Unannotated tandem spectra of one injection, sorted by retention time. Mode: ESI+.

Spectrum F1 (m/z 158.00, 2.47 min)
- over 10%: 78.9977,97.0081,106.9923,125.0027
- up to 10%: 139.0183,148.0186,158.0026

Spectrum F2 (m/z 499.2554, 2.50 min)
- over 10%: 70.0658,72.0815,120.0809,182.0816,191.1182,219.1127,281.1493,318.1818,499.2560
- up to 10%: 55.0550

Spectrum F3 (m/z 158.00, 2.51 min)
- over 10%: 78.9977,97.0081,106.9923,125.0027
- up to 10%: 139.0182,148.0184,158.0031

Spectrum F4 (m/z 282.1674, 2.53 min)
- over 10%: 112.0372,282.1674
- up to 10%: 70.0658,86.0972,91.0579,116.0709,120.0810,193.1193,264.1232,267.9990

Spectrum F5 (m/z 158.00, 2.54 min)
- over 10%: 78.9977,97.0081,106.9924,125.0027
- up to 10%: 139.0182,148.0184,158.0027

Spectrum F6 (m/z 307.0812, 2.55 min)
- over 10%: 127.0392,139.0391,169.0497,307.0811
- up to 10%: 70.0659,85.0290,95.0498,111.0080,181.0498

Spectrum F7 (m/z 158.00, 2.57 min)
- over 10%: 78.9977,97.0081,106.9923,125.0027
- up to 10%: 139.0180,148.0183,158.0029

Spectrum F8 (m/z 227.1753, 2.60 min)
- over 10%: 86.0970,154.1590,182.1538,199.1805,227.1752
- up to 10%: 69.0706,72.0450,98.0966,114.0918

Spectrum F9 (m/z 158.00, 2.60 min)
- over 10%: 78.9976,97.0080,106.9923,125.0027
- up to 10%: 102.0917,139.0181,148.0184,158.0027

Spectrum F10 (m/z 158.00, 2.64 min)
- over 10%: 78.9977,97.0081,106.9923,125.0027
- up to 10%: 102.0918,139.0181,148.0184,158.0027

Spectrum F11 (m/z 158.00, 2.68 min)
- over 10%: 78.9977,97.0081,106.9924,125.0027
- up to 10%: 139.0181,148.0185,158.0029

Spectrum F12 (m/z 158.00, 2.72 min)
- over 10%: 78.9977,97.0081,106.9924,125.0028
- up to 10%: 139.0182,148.0188,158.0030

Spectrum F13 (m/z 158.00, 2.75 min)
- over 10%: 78.9977,97.0081,106.9923,125.0027
- up to 10%: 139.0182,148.0188,158.0030

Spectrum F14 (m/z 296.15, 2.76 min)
- over 10%: 232.1332,278.1388,296.1495
- up to 10%: 84.0813,93.0704,121.0650,148.0757,204.1382

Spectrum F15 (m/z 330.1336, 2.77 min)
- over 10%: 174.0549,312.1229,330.1337
- up to 10%: 91.0550,103.0547,120.0810,146.0602,224.1070,266.1177,284.1282

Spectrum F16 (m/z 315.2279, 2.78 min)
- over 10%: 90.0555,111.0444,161.0921,297.2173
- up to 10%: 70.0658,81.0704,83.0498,95.0859,115.0869,180.1747

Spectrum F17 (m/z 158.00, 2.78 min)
- over 10%: 78.9977,97.0081,106.9924,125.0028
- up to 10%: 102.0919,121.0077,130.0501,139.0183,148.0186,158.0028

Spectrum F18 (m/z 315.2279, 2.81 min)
- over 10%: 90.0555,111.0445,161.0920,297.2174
- up to 10%: 57.0707,81.0706,83.0498,95.0860,115.0870,180.1742

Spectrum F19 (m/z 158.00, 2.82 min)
- over 10%: 78.9977,97.0081,106.9923,125.0027
- up to 10%: 139.0181,148.0184,158.0028

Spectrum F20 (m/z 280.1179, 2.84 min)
- over 10%: 105.0704
- up to 10%: 79.0548,130.0504,149.0235,150.0272,158.0452,262.0837

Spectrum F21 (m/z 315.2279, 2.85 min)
- over 10%: 90.0556,161.0921,297.2174
- up to 10%: 81.0707,95.0861,111.0445,115.0869,143.0818,180.1740,315.2290

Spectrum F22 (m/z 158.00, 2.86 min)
- over 10%: 78.9977,97.0082,106.9924,125.0028
- up to 10%: 139.0182,148.0187,158.0029

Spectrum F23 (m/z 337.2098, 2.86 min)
- over 10%: 183.0742,337.2098
- up to 10%: 70.0659,74.8739,83.0101,112.0377

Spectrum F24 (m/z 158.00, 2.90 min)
- over 10%: 78.9977,97.0082,106.9924,125.0028
- up to 10%: 139.0182,148.0188,158.0027

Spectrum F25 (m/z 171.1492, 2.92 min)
- over 10%: 55.0551,72.0451,83.0863,89.0715,171.1492
- up to 10%: 69.0706,97.0080,126.9552,144.9660,148.0190

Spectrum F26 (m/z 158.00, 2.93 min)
- over 10%: 78.9977,97.0082,106.9924,125.0028
- up to 10%: 139.0182,148.0188,158.0029

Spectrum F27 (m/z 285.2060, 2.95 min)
- over 10%: 67.0549,91.0547,93.0704,95.0862,109.1019,119.0857,137.0961,155.1068,165.1276,249.1851

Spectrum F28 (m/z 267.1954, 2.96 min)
- over 10%: 67.0551,85.1019,91.0548,93.0704,95.0861,113.0964,119.0858,137.0964,165.1275,249.1847

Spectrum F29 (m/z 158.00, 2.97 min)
- over 10%: 78.9977,97.0082,106.9924,125.0028
- up to 10%: 121.0080,139.0184,148.0184,158.0029

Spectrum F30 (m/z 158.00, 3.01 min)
- over 10%: 78.9978,97.0082,106.9924,125.0028
- up to 10%: 139.0183,148.0184,158.0029

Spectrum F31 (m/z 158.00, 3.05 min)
- over 10%: 78.9978,97.0082,106.9924,125.0028
- up to 10%: 139.0183,148.0187,158.0031

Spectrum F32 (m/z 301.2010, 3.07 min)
- over 10%: 67.0551,79.0550,93.0705,107.0860,111.0809,129.0549,135.0806,153.0911,171.1017,265.1800

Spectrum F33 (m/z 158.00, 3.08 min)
- over 10%: 78.9978,97.0082,106.9924,125.0028
- up to 10%: 139.0184,148.0186,158.0029

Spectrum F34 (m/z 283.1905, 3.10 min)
- over 10%: 67.0551,69.0343,85.1019,93.0704,107.0861,111.0447,113.0964,129.0549,135.0808,265.1798

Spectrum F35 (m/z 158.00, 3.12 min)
- over 10%: 78.9978,97.0082,106.9924,125.0028
- up to 10%: 130.0503,139.0183,148.0187,158.0026

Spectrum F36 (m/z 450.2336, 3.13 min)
- over 10%: 55.0551,83.0498,111.0445,155.0704,173.0812,217.1078,433.2072,450.2330
- up to 10%: 113.0601,389.1808

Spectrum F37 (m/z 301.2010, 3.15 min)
- over 10%: 67.0551,93.0705,107.0859,111.0809,129.0551,135.0807,153.0911,171.1018,247.1692,265.1797

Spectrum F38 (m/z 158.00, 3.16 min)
- over 10%: 78.9977,97.0082,106.9924,125.0028
- up to 10%: 139.0183,148.0188,158.0028

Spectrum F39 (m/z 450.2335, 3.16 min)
- over 10%: 83.0499,111.0446,155.0704,173.0811,254.0242,389.1828,433.2071,450.2327
- up to 10%: 55.0552,217.1079

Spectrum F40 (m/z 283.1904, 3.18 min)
- over 10%: 69.0344,79.0550,93.0705,99.0810,111.0444,113.0965,129.0549,135.0806,247.1697,265.1799

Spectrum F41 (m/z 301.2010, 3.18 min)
- over 10%: 67.0551,79.0550,91.0549,93.0705,107.0861,111.0808,135.0806,153.0911,171.1016,265.1801

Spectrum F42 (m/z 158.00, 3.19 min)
- over 10%: 78.9977,97.0082,106.9925,125.0028
- up to 10%: 139.0182,148.0187,158.0032

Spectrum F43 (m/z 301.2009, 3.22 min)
- over 10%: 67.0551,79.0549,93.0704,107.0860,111.0809,129.0547,135.0806,153.0911,171.1016,265.1796

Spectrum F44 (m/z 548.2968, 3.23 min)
- over 10%: 90.0555,161.0924,548.2978
- up to 10%: 144.0295

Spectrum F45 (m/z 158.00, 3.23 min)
- over 10%: 78.9977,97.0081,106.9923,125.0027
- up to 10%: 139.0181,148.0184,158.0028

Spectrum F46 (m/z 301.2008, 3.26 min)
- over 10%: 67.0550,79.0549,93.0704,107.0860,111.0807,129.0549,135.0808,153.0909,171.1016,265.1797

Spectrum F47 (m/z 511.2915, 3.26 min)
- over 10%: 72.0815,120.0810,219.1492,247.1439,265.1546,511.2917
- up to 10%: 55.0551,166.0862,171.1483,346.2130

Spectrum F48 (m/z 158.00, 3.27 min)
- over 10%: 78.9977,97.0082,106.9924,125.0028
- up to 10%: 102.0919,139.0183,148.0185,158.0026

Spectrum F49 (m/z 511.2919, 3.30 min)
- over 10%: 72.0816,120.0811,219.1494,247.1442,265.1549,346.2117,511.2921
- up to 10%: 55.0552,166.0864,171.1494

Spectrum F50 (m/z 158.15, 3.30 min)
- over 10%: 57.0708,78.9977,97.0082,102.0919,106.9924,125.0028
- up to 10%: 139.0182,148.0188

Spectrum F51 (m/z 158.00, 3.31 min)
- over 10%: 78.9978,97.0082,102.0919,106.9925,125.0028
- up to 10%: 57.0708,139.0184,148.0186,158.0034

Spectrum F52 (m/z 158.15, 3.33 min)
- over 10%: 78.9977,97.0082,102.0919,106.9924,125.0028
- up to 10%: 57.0707,139.0183,148.0188

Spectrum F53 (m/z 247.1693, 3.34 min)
- over 10%: 79.0550,91.0548,105.0704,119.0860,121.1015,131.0858,145.1013,187.1483,229.1588,247.1695

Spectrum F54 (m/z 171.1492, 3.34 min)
- over 10%: 55.0551,72.0452,83.0863,89.0716,171.1493
- up to 10%: 69.0706,97.0078,126.9555,144.9663,148.0185

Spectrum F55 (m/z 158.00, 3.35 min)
- over 10%: 78.9978,97.0082,102.0919,106.9925,125.0028
- up to 10%: 57.0708,139.0184,148.0189,158.0028

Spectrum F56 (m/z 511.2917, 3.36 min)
- over 10%: 72.0816,120.0811,219.1494,247.1434,265.1556,346.2125,511.2929
- up to 10%: 55.0551,166.0862,501.6760

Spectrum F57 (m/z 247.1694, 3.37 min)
- over 10%: 79.0549,91.0549,105.0704,119.0858,121.1014,131.0857,145.1013,187.1483,229.1590,247.1694

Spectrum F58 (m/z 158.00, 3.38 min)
- over 10%: 78.9978,97.0082,106.9925,125.0028
- up to 10%: 57.0708,102.0918,139.0184,148.0185,158.0033

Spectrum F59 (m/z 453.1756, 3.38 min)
- over 10%: 83.0498,149.0236,155.0704,193.0497,237.0759,453.1758
- up to 10%: 111.0446,255.0863,281.1019,409.1497

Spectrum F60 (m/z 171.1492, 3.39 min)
- over 10%: 72.0452,83.0863,89.0716,171.1494
- up to 10%: 55.0552,69.0706,97.0082,126.9558,144.9663,148.0190

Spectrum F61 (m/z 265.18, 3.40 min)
- over 10%: 67.0551,81.0705,93.0705,105.0707,131.0857,149.0961,151.1118,187.1481,247.1693,265.1798

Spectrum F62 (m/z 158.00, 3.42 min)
- over 10%: 78.9977,97.0082,106.9925,125.0029
- up to 10%: 102.0920,139.0182,148.0188,158.0031

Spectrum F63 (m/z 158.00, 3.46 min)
- over 10%: 78.9978,97.0082,106.9925,125.0029
- up to 10%: 102.0918,139.0182,148.0187,158.0031

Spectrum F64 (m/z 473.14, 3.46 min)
- over 10%: 149.0235,193.0496,385.0919,429.1186,473.1447
- up to 10%: 65.0394,121.0287,175.0390,341.0653,359.0764

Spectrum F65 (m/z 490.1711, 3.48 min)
- over 10%: 149.0235,193.0497,385.0920,429.1187,473.1446
- up to 10%: 175.0392,341.0647,359.0766

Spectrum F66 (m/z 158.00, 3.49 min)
- over 10%: 78.9978,97.0082,106.9925,125.0029
- up to 10%: 102.0919,139.0184,148.0185,158.0030

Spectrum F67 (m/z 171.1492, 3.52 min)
- over 10%: 55.0551,72.0452,83.0863,89.0716,171.1494
- up to 10%: 69.0706,97.0081,126.9559,144.9656,148.0185

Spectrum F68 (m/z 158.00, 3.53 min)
- over 10%: 78.9978,97.0082,106.9925,125.0028
- up to 10%: 102.0919,139.0183,148.0188,158.0033

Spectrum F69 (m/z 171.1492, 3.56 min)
- over 10%: 72.0452,83.0862,89.0716,171.1494
- up to 10%: 55.0552,69.0707,97.0080,126.9556,144.9661,148.0184

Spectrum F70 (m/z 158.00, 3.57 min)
- over 10%: 78.9978,97.0082,106.9925,125.0029
- up to 10%: 102.0919,139.0184,148.0185,158.0032

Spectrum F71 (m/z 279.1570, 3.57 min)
- over 10%: 149.0236,279.1570
- up to 10%: 57.0706,121.0287,149.0572,153.0890,167.0337,219.0569

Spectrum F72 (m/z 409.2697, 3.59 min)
- over 10%: 81.0705,90.0557,107.0496,161.0922,231.1742,302.2118,391.2593,409.2711
- up to 10%: 69.0705,95.0862

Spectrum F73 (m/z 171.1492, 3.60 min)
- over 10%: 55.0551,72.0452,83.0863,89.0716,171.1494
- up to 10%: 69.0706,97.0083,130.0081,144.9659,148.0187

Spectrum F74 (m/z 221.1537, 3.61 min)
- over 10%: 79.0550,91.0547,105.0704,119.0859,133.1013,147.0806,161.1326,175.1482,203.1432,221.1537

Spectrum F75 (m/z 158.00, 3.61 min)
- over 10%: 78.9978,97.0082,106.9925,125.0029
- up to 10%: 102.0919,111.0239,139.0182,148.0184,158.0030

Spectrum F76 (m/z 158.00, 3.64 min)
- over 10%: 78.9977,97.0082,106.9925,125.0028
- up to 10%: 102.0919,139.0184,148.0186,158.0029

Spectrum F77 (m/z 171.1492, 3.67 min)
- over 10%: 55.0552,72.0452,83.0863,89.0716,171.1494
- up to 10%: 69.0706,97.0081,126.9556,130.0081,148.0186

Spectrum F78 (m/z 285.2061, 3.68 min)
- over 10%: 79.0550,81.0706,91.0548,95.0862,105.0705,119.0860,129.0549,133.1016,189.1640,249.1854

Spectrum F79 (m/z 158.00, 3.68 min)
- over 10%: 78.9977,97.0082,106.9924,125.0028
- up to 10%: 102.0921,139.0184,148.0185,158.0029

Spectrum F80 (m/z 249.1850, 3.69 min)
- over 10%: 73.0291,91.0548,105.0703,119.0859,133.1014,175.1485,187.1483,189.1639,231.1746,249.1854

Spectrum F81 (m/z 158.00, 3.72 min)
- over 10%: 78.9978,97.0082,106.9924,125.0028
- up to 10%: 102.0920,139.0183,148.0187,158.0030

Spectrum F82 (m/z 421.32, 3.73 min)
- over 10%: 57.0708,376.2597,421.3179
- up to 10%: 125.0711,126.0552,209.1293,218.1291,275.1760,292.2030,302.1864

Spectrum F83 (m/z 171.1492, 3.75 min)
- over 10%: 72.0452,83.0863,89.0716,171.1493
- up to 10%: 55.0552,65.8915,69.0706,97.0082,126.9558,148.0186

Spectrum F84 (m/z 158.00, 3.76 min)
- over 10%: 78.9978,97.0082,106.9924,125.0028
- up to 10%: 102.0920,139.0184,148.0185,158.0030

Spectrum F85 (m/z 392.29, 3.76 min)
- over 10%: 57.0708,71.0863,149.0236,150.0269,167.0339
- up to 10%: 72.0896,113.1327,121.0286,168.0378,280.1619

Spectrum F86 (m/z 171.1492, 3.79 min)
- over 10%: 72.0452,83.0863,89.0716,171.1494
- up to 10%: 55.0552,69.0706,97.0082,126.9557,144.9660,148.0189

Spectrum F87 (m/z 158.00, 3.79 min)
- over 10%: 78.9978,97.0082,106.9925,125.0029
- up to 10%: 102.0917,139.0183,148.0187,158.0030

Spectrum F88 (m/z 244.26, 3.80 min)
- over 10%: 57.0708,62.0609,71.0864,244.2638
- up to 10%: 85.1019

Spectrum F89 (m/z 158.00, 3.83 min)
- over 10%: 78.9978,97.0082,106.9924,125.0028
- up to 10%: 102.0919,139.0183,148.0186,158.0030

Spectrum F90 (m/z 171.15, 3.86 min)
- over 10%: 72.0452,83.0863,89.0716,171.1494
- up to 10%: 55.0551,69.0708,97.0081,126.9556,130.0081,148.0185

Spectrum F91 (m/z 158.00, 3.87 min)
- over 10%: 78.9978,97.0082,106.9925,125.0029
- up to 10%: 102.0919,139.0183,148.0187,158.0033

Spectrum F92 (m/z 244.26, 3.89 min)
- over 10%: 57.0708,62.0609,244.2637
- up to 10%: 71.0864,85.1018

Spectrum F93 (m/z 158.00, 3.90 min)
- over 10%: 78.9978,97.0082,106.9925,125.0029
- up to 10%: 102.0920,139.0186,148.0186,158.0030

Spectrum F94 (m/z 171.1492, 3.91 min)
- over 10%: 55.0551,72.0452,83.0863,89.0716,171.1494
- up to 10%: 69.0707,97.0083,126.9555,130.0081,148.0184

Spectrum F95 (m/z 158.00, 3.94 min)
- over 10%: 78.9978,97.0082,106.9925,125.0029
- up to 10%: 102.0921,139.0184,148.0186,158.0030

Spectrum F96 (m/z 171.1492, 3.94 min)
- over 10%: 55.0552,72.0452,83.0862,89.0716,171.1494
- up to 10%: 97.0082,120.0236,126.9558,144.9660,148.0186

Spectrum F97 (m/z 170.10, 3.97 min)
- over 10%: 92.0501,93.0579,128.9510,146.9615,170.0966
- up to 10%: 55.9353,70.9585,88.9690,114.9719,146.9802

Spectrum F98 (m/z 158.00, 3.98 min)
- over 10%: 78.9978,97.0082,106.9925,125.0029
- up to 10%: 102.0918,139.0184,148.0188,158.0031

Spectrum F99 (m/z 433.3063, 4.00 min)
- over 10%: 90.0556,161.0924,415.2956,433.3067
- up to 10%: 67.0549,91.0549,98.9848,105.0704,115.0874,131.0857

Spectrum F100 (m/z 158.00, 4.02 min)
- over 10%: 78.9978,97.0082,106.9925,125.0029
- up to 10%: 102.0920,139.0182,148.0188,158.0030

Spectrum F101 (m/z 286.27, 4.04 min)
- over 10%: 86.0607,100.0763,268.2638
- up to 10%: 57.0708,58.0660,70.0659,71.0862,118.0865

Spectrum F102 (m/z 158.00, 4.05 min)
- over 10%: 78.9978,97.0082,106.9924,125.0028
- up to 10%: 102.0919,139.0182,148.0187,158.0032

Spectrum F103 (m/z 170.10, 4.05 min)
- over 10%: 92.0502,93.0579,128.9510,146.9615,170.0966
- up to 10%: 55.9353,65.9640,88.9690,114.9721,146.9804

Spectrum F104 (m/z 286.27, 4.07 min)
- over 10%: 86.0609,100.0762,268.2635
- up to 10%: 57.0707,58.0659,70.0658

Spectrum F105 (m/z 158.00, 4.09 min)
- over 10%: 78.9978,97.0082,106.9925,125.0029
- up to 10%: 102.0919,139.0184,148.0190,158.0029

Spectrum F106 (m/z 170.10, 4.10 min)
- over 10%: 92.0501,93.0579,128.9510,146.9615,170.0966
- up to 10%: 55.9353,70.9585,88.9693,114.9719,146.9805

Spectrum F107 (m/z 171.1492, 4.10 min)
- over 10%: 55.0552,72.0452,83.0863,89.0716,171.1493
- up to 10%: 53.9399,97.0081,126.9556,144.9662,148.0191

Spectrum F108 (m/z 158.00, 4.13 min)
- over 10%: 78.9978,97.0082,106.9924,125.0028
- up to 10%: 102.0919,139.0183,148.0186,158.0031

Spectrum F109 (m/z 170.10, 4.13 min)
- over 10%: 92.0502,93.0579,128.9510,146.9615,170.0965
- up to 10%: 55.9353,70.9585,88.9692,128.9712,146.9804

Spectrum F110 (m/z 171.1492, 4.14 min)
- over 10%: 72.0452,83.0863,89.0716,171.1494
- up to 10%: 55.0552,69.0705,97.0082,126.9557,130.0081,148.0190

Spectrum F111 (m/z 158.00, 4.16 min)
- over 10%: 78.9978,97.0082,106.9924,125.0028
- up to 10%: 102.0920,139.0184,148.0188,158.0032

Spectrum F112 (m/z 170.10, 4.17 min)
- over 10%: 92.0501,93.0579,128.9510,146.9616,170.0966
- up to 10%: 55.9353,88.9690,114.9720,128.9715,146.9802

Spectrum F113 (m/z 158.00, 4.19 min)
- over 10%: 78.9978,97.0082,106.9925,125.0029
- up to 10%: 102.0920,139.0186,148.0187,158.0029

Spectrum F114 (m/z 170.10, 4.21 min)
- over 10%: 92.0501,93.0579,128.9510,146.9614,170.0966
- up to 10%: 55.9353,88.9692,114.9716,128.9714,146.9800

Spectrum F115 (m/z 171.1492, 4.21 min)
- over 10%: 72.0452,83.0863,89.0716,171.1494
- up to 10%: 55.0551,94.0614,97.0082,126.9559,130.0085,148.0186

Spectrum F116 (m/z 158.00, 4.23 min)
- over 10%: 78.9978,97.0082,106.9925,125.0029
- up to 10%: 102.0920,139.0184,148.0188,158.0033

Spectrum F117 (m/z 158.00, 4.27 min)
- over 10%: 78.9978,97.0082,106.9925,125.0028
- up to 10%: 102.0918,139.0184,148.0185,158.0031

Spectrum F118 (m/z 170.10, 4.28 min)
- over 10%: 92.0500,93.0579,128.9510,146.9615,170.0965
- up to 10%: 55.9353,88.9691,114.9719,128.9711,146.9800

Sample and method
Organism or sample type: Penicillium viridicatum
Mass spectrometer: Q Exactive Plus
Preparation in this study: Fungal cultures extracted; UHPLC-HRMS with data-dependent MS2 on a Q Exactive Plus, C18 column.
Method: UHPLC-HRMS ddMS2 C18 Q Exactive Plus
Data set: environmental fungi dataset 01
